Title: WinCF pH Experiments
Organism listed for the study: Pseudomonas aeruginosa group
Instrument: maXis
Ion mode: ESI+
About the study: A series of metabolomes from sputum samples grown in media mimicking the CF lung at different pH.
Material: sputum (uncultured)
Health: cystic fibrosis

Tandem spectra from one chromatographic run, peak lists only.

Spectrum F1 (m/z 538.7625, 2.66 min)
- 127.0864[0.348]
- 136.0809[0.124]
- 147.0775[0.134]
- 155.0805[0.339]
- 204.0877[0.134]
- 205.0999[0.124]
- 227.1005[0.197]
- 229.1020[0.130]
- 244.1287[1.000]
- 245.1352[0.165]
- 252.1389[0.136]
- 353.2143[0.144]
- 356.1005[0.136]
- 400.6881[0.144]
- 410.7297[0.142]
- 459.2208[0.126]
- 460.4612[0.126]
- 461.7523[0.144]

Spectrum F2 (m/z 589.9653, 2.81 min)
- 64.0425[0.169]
- 127.0844[0.219]
- 147.0783[0.368]
- 157.0989[0.274]
- 185.0911[0.368]
- 186.1251[0.169]
- 209.0617[0.151]
- 243.1560[0.164]
- 244.1294[1.000]
- 245.1369[0.333]
- 304.1847[0.153]
- 345.1391[0.151]
- 379.0945[0.155]
- 412.1490[0.158]
- 423.7201[0.158]
- 492.7787[0.167]
- 504.2694[0.155]
- 586.7444[0.153]

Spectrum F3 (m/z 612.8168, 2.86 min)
- 108.8685[0.181]
- 116.0732[0.145]
- 127.0857[0.513]
- 128.0881[0.181]
- 155.0809[0.322]
- 213.1216[0.429]
- 214.1233[0.159]
- 226.1198[0.152]
- 244.1283[0.183]
- 321.2423[0.172]
- 380.1884[0.181]
- 393.6959[0.176]
- 427.2198[0.154]
- 466.2794[0.418]
- 467.2916[0.207]
- 535.7775[0.161]
- 593.7567[0.154]
- 612.8157[1.000]

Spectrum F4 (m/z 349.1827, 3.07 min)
- 86.0992[0.073]
- 102.0574[0.070]
- 110.0713[0.130]
- 115.0880[0.150]
- 116.0744[0.115]
- 120.0793[0.105]
- 129.1019[0.221]
- 168.1019[0.080]
- 183.1254[0.085]
- 185.1017[0.086]
- 199.1376[0.074]
- 230.1502[0.095]
- 244.1741[0.095]
- 260.2225[0.071]
- 283.1593[0.073]
- 286.1378[0.079]
- 314.9810[0.086]
- 349.1841[1.000]

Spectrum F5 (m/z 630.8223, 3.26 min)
- 129.0704[0.140]
- 172.0763[0.215]
- 215.0275[0.128]
- 215.1394[1.000]
- 216.0986[0.118]
- 216.1447[0.127]
- 227.1896[0.117]
- 315.1684[0.153]
- 335.1385[0.171]
- 343.1959[0.112]
- 362.1694[0.138]
- 459.7409[0.123]
- 530.8356[0.125]
- 546.7863[0.110]
- 563.1382[0.115]
- 587.3372[0.132]
- 623.3731[0.118]
- 630.8231[0.123]

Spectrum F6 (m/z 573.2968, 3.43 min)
- 129.1033[0.135]
- 136.0752[0.215]
- 155.0834[0.193]
- 170.0975[0.137]
- 200.1392[0.168]
- 201.0998[0.157]
- 225.1267[0.141]
- 229.1541[1.000]
- 245.0751[0.137]
- 314.1738[0.173]
- 326.1696[0.139]
- 329.1499[0.132]
- 380.8342[0.139]
- 439.4680[0.135]
- 457.2505[0.137]
- 463.2036[0.134]
- 465.2209[0.137]
- 478.2418[0.157]

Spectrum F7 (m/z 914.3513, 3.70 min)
- 240.1037[0.160]
- 258.1116[0.167]
- 276.1300[0.219]
- 277.1195[0.431]
- 294.1451[0.379]
- 295.1468[0.238]
- 345.1070[0.459]
- 405.1784[0.224]
- 423.1911[0.180]
- 464.1772[0.265]
- 473.1565[0.170]
- 492.1734[0.248]
- 621.2147[0.523]
- 622.2220[0.257]
- 731.2615[0.189]
- 749.2762[0.344]
- 750.2894[0.171]
- 914.3513[1.000]

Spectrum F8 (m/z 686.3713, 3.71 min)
- 166.0867[0.166]
- 187.1045[0.156]
- 202.0821[0.187]
- 227.0720[0.220]
- 229.1538[0.936]
- 244.0950[0.370]
- 253.1906[0.155]
- 276.1281[0.183]
- 301.1159[0.260]
- 327.1313[1.000]
- 328.1248[0.155]
- 342.2441[0.166]
- 345.1393[0.682]
- 346.1421[0.250]
- 401.2335[0.180]
- 440.2120[0.492]
- 458.2285[0.250]
- 459.2338[0.158]

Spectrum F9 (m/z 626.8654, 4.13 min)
- 116.0753[0.193]
- 120.0826[0.278]
- 215.1388[1.000]
- 216.1455[0.306]
- 228.1382[0.298]
- 256.1311[0.262]
- 300.1556[0.281]
- 301.1379[0.264]
- 307.6684[0.198]
- 328.2189[0.226]
- 329.1586[0.209]
- 342.1984[0.212]
- 420.7120[0.201]
- 426.2343[0.220]
- 441.3703[0.198]
- 481.2722[0.209]
- 504.2023[0.231]
- 559.3046[0.198]

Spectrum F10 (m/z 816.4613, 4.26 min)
- 269.1576[0.201]
- 272.1751[0.314]
- 273.1764[0.172]
- 297.1542[0.240]
- 300.1720[0.221]
- 315.1668[0.353]
- 357.1891[0.204]
- 428.2471[0.384]
- 473.2494[0.210]
- 483.2461[0.220]
- 502.2507[0.164]
- 517.2983[0.208]
- 586.3425[0.403]
- 587.3333[0.177]
- 596.3199[0.331]
- 614.3268[0.295]
- 615.3345[0.283]
- 816.4623[1.000]

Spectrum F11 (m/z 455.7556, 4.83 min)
- 119.9625[0.139]
- 169.1336[0.135]
- 209.0820[0.133]
- 210.2189[0.135]
- 229.1546[1.000]
- 230.1776[0.139]
- 231.1127[0.180]
- 259.1071[0.217]
- 260.1160[0.207]
- 310.2298[0.170]
- 316.1298[0.150]
- 325.1978[0.187]
- 328.1304[0.160]
- 329.0168[0.143]
- 367.1612[0.143]
- 373.1512[0.295]
- 374.1543[0.410]
- 405.3095[0.156]

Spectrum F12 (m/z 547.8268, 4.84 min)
- 86.0978[0.158]
- 155.0861[0.177]
- 171.1181[0.200]
- 173.1303[0.194]
- 184.1642[0.142]
- 201.1254[0.144]
- 229.1530[1.000]
- 230.1617[0.227]
- 241.1874[0.198]
- 258.1076[0.129]
- 300.9037[0.127]
- 360.6844[0.135]
- 361.2811[0.129]
- 387.6848[0.135]
- 388.2447[0.138]
- 459.9413[0.127]
- 489.3081[0.127]
- 497.3214[0.165]
